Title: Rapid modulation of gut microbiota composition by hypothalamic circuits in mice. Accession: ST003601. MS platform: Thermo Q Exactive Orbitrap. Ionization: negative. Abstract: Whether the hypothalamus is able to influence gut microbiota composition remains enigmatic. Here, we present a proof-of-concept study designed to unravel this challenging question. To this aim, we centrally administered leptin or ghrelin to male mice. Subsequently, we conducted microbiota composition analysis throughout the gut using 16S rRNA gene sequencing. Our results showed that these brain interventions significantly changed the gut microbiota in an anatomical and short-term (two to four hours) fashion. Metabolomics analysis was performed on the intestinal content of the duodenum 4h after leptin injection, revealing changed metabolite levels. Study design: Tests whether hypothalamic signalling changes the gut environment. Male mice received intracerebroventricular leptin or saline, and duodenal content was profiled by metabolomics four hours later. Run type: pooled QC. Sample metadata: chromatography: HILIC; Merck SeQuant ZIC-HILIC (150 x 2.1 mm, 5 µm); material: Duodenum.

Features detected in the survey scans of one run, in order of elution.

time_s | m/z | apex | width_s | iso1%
719 | 166.0155 | 3.1e4 | 35 | -
719 | 177.0414 | 2.9e4 | 29 | -
723 | 216.0244 | 2.8e5 | 10 | -
723 | 267.0208 | 1.5e5 | 13 | -
723 | 114.0208 | 6.7e4 | 16 | -
723 | 453.2864 | 4.8e4 | 35 | -
723 | 115.0414 | 3.8e4 | 48 | -
723 | 154.9999 | 2.9e4 | 13 | -
723 | 72.0092 | 2.7e4 | 19 | -
726 | 195.0518 | 5.1e5 | 58 | -
726 | 108.0436 | 2.2e5 | 13 | -
726 | 88.0412 | 7.2e4 | 29 | -
726 | 98.9499 | 6.5e4 | 26 | -
726 | 137.0369 | 6.0e4 | 32 | -
726 | 239.0776 | 5.5e4 | 16 | -
726 | 125.0006 | 5.0e4 | 74 | -
726 | 219.9636 | 4.3e4 | 42 | -
726 | 197.0676 | 3.2e4 | 23 | -
726 | 124.0086 | 3.0e4 | 39 | -
726 | 151.0623 | 2.3e4 | 19 | -
729 | 218.9639 | 4.8e5 | 48 | -
729 | 86.0001 | 3.7e5 | 97 | -
729 | 172.9588 | 3.4e5 | 48 | -
729 | 137.0419 | 2.6e5 | 13 | -
729 | 222.0000 | 2.3e5 | 16 | -
729 | 200.0185 | 2.1e5 | 16 | -
729 | 149.0477 | 1.3e5 | 48 | -
729 | 289.9868 | 1.1e5 | 16 | -
729 | 238.9946 | 8.6e4 | 29 | -
729 | 453.3050 | 8.0e4 | 248 | -
729 | 126.0210 | 7.3e4 | 35 | -
729 | 217.0082 | 7.2e4 | 26 | -
729 | 135.9722 | 7.1e4 | 100 | -
729 | 119.0555 | 5.3e4 | 42 | -
729 | 295.2279 | 4.4e4 | 61 | -
729 | 69.0095 | 3.7e4 | 84 | -
732 | 140.9874 | 4.4e5 | 122 | -
732 | 357.9749 | 6.6e4 | 13 | -
732 | 332.9222 | 5.6e4 | 26 | -
732 | 400.2791 | 3.9e4 | 51 | -
732 | 183.0557 | 2.5e4 | 29 | -
736 | 174.0029 | 3.3e5 | 35 | -
736 | 124.0416 | 5.1e4 | 142 | -
736 | 211.9141 | 4.6e4 | 81 | -
736 | 200.9536 | 3.8e4 | 32 | -
736 | 153.0317 | 3.7e4 | 65 | -
736 | 306.9813 | 3.6e4 | 19 | -
736 | 159.9874 | 3.3e4 | 35 | -
739 | 452.3017 | 2.0e5 | 512 | -
739 | 158.0582 | 1.5e5 | 364 | -
739 | 126.9063 | 5.3e4 | 87 | -
739 | 278.9301 | 4.9e4 | 32 | -
739 | 91.0329 | 3.4e4 | 22 | -
739 | 118.0241 | 3.4e4 | 39 | -
739 | 292.9869 | 2.9e4 | 26 | -
742 | 197.9638 | 1.4e5 | 81 | -
742 | 66.0098 | 1.4e5 | 97 | -
742 | 83.0256 | 1.3e5 | 61 | -
742 | 142.9829 | 1.3e5 | 58 | -
742 | 265.9506 | 9.3e4 | 29 | -
742 | 232.9250 | 7.4e4 | 45 | -
742 | 262.9896 | 7.4e4 | 52 | -
742 | 306.9192 | 5.7e4 | 26 | -
742 | 326.9037 | 5.6e4 | 84 | -
742 | 224.9999 | 4.2e4 | 29 | -
742 | 173.9584 | 3.7e4 | 39 | -
742 | 213.9114 | 3.6e4 | 65 | -
742 | 220.9614 | 3.5e4 | 48 | -
742 | 229.0100 | 3.4e4 | 19 | -
742 | 271.2274 | 3.2e4 | 36 | -
742 | 139.0160 | 2.6e4 | 26 | -
745 | 91.0274 | 4.1e5 | 35 | -
745 | 90.9803 | 2.5e5 | 13 | -
745 | 119.9483 | 2.1e5 | 35 | -
745 | 148.9713 | 9.1e4 | 35 | -
745 | 333.9383 | 7.8e4 | 26 | -
745 | 435.1195 | 6.4e4 | 10 | -
745 | 264.9343 | 6.1e4 | 77 | -
745 | 394.8913 | 5.3e4 | 26 | -
745 | 129.0323 | 4.1e4 | 29 | -
745 | 125.0258 | 3.7e4 | 48 | -
745 | 168.9822 | 3.5e4 | 55 | -
745 | 134.0506 | 3.4e4 | 48 | -
745 | 154.9486 | 2.9e4 | 71 | -
745 | 122.9771 | 2.8e4 | 19 | -
748 | 243.0602 | 6.7e4 | 19 | -
748 | 147.9642 | 6.3e4 | 74 | -
748 | 180.0675 | 4.3e4 | 61 | -
748 | 124.0164 | 4.0e4 | 68 | -
748 | 117.0572 | 3.6e4 | 42 | -
752 | 175.0733 | 3.2e5 | 19 | -
752 | 82.9547 | 7.1e4 | 81 | -
752 | 90.9850 | 5.5e4 | 39 | -
752 | 172.9424 | 2.8e4 | 45 | -
752 | 182.9232 | 2.5e4 | 35 | -
755 | 242.0762 | 4.6e5 | 10 | -
755 | 68.9958 | 3.4e5 | 19 | -
755 | 549.1662 | 1.6e5 | 16 | -
755 | 300.0489 | 9.3e4 | 16 | -
755 | 286.9508 | 5.4e4 | 71 | -
755 | 304.1151 | 3.0e4 | 23 | -
755 | 84.9437 | 2.4e4 | 32 | -
758 | 237.0844 | 3.2e5 | 13 | -
758 | 156.0064 | 4.5e4 | 52 | -
758 | 162.9835 | 4.1e4 | 68 | -
758 | 173.0101 | 3.6e4 | 52 | -
758 | 203.0681 | 3.6e4 | 23 | -
758 | 68.9940 | 3.5e4 | 36 | -
758 | 260.0498 | 3.2e4 | 16 | -
758 | 136.0528 | 2.5e4 | 16 | -
761 | 228.9827 | 8.2e4 | 106 | -
761 | 91.0193 | 7.7e4 | 39 | -
761 | 185.0132 | 4.9e4 | 65 | -
761 | 233.9305 | 3.7e4 | 20 | -
761 | 141.9870 | 2.6e4 | 48 | -
765 | 68.9958 | 3.1e5 | 32 | -
765 | 299.0263 | 2.6e5 | 13 | -
765 | 350.0238 | 2.5e5 | 13 | -
765 | 232.9321 | 1.2e5 | 26 | 24
765 | 451.2680 | 1.1e5 | 19 | -
765 | 418.0112 | 9.7e4 | 13 | -
765 | 140.0127 | 6.6e4 | 13 | -
765 | 276.1200 | 6.1e4 | 36 | -
765 | 196.0553 | 3.7e4 | 29 | -
765 | 143.0362 | 3.6e4 | 100 | -
765 | 197.0676 | 3.4e4 | 26 | -
768 | 232.0942 | 1.8e5 | 10 | -
768 | 229.0047 | 8.2e4 | 90 | -
768 | 181.0377 | 4.5e4 | 39 | -
768 | 141.0318 | 3.8e4 | 58 | -
768 | 185.0939 | 3.2e4 | 29 | -
771 | 549.1661 | 3.3e5 | 16 | -
774 | 91.0284 | 2.9e5 | 26 | -
774 | 130.9935 | 1.6e5 | 13 | -
774 | 566.1576 | 9.4e4 | 13 | -
774 | 254.0154 | 5.1e4 | 58 | -
774 | 118.0061 | 4.9e4 | 119 | -
774 | 242.0521 | 4.3e4 | 23 | -
778 | 91.0276 | 3.6e5 | 55 | -
778 | 104.9551 | 5.6e4 | 26 | -
778 | 91.0214 | 4.6e4 | 16 | -
778 | 313.0983 | 2.8e4 | 16 | -
778 | 394.8909 | 2.6e4 | 26 | -
781 | 205.0836 | 2.9e5 | 23 | -
781 | 228.9991 | 2.2e5 | 29 | -
781 | 265.9504 | 6.5e4 | 29 | -
781 | 82.9466 | 3.9e4 | 58 | -
781 | 170.8718 | 3.1e4 | 23 | -
781 | 260.9155 | 2.3e4 | 19 | -
781 | 237.9580 | 2.2e4 | 26 | -
784 | 90.9817 | 3.1e5 | 23 | -
784 | 131.0474 | 2.2e5 | 16 | -
784 | 170.9453 | 4.2e4 | 29 | -
784 | 145.9510 | 3.7e4 | 29 | -
784 | 138.8614 | 3.2e4 | 22 | -
784 | 151.0623 | 3.1e4 | 39 | -
787 | 91.0275 | 3.6e5 | 35 | -
787 | 119.9483 | 3.0e5 | 36 | -
787 | 174.0029 | 1.7e5 | 36 | -
787 | 157.9773 | 1.6e5 | 32 | -
787 | 136.8644 | 1.3e5 | 71 | -
787 | 159.9731 | 1.2e5 | 36 | -
787 | 121.9453 | 1.1e5 | 32 | -
787 | 313.9309 | 1.0e5 | 58 | -
787 | 210.9321 | 9.7e4 | 36 | -
787 | 237.9506 | 7.4e4 | 58 | -
787 | 162.9411 | 4.5e4 | 71 | -
787 | 121.0056 | 4.3e4 | 80 | -
787 | 98.9498 | 3.5e4 | 39 | -
787 | 219.9636 | 3.5e4 | 19 | -
787 | 384.9352 | 3.0e4 | 13 | -
791 | 208.9352 | 2.8e5 | 61 | -
791 | 164.9580 | 2.0e5 | 26 | -
791 | 169.0516 | 1.3e5 | 90 | -
791 | 181.9482 | 9.3e4 | 23 | -
791 | 202.0843 | 6.8e4 | 13 | -
791 | 217.9924 | 6.2e4 | 65 | -
791 | 107.9951 | 5.3e4 | 52 | -
791 | 286.9116 | 5.2e4 | 22 | -
791 | 159.8797 | 4.4e4 | 16 | -
791 | 159.9664 | 4.3e4 | 19 | -
791 | 207.9191 | 4.2e4 | 36 | -
791 | 146.9842 | 3.7e4 | 19 | -
791 | 240.9111 | 3.6e4 | 32 | -
791 | 249.9350 | 3.1e4 | 16 | -
791 | 292.9871 | 2.9e4 | 32 | -
791 | 278.9301 | 2.8e4 | 29 | -
791 | 167.9328 | 2.6e4 | 23 | -
794 | 248.9221 | 1.4e5 | 29 | -
794 | 236.9535 | 9.0e4 | 58 | -
794 | 232.9446 | 8.7e4 | 19 | -
794 | 187.0986 | 5.4e4 | 100 | -
794 | 91.0976 | 4.6e4 | 58 | -
794 | 156.0677 | 4.6e4 | 87 | -
794 | 192.0675 | 4.4e4 | 135 | -
794 | 209.9348 | 4.1e4 | 58 | -
794 | 160.0626 | 4.1e4 | 29 | -
794 | 173.0576 | 3.6e4 | 116 | -
794 | 220.9624 | 3.1e4 | 13 | -
794 | 271.2280 | 2.8e4 | 13 | -
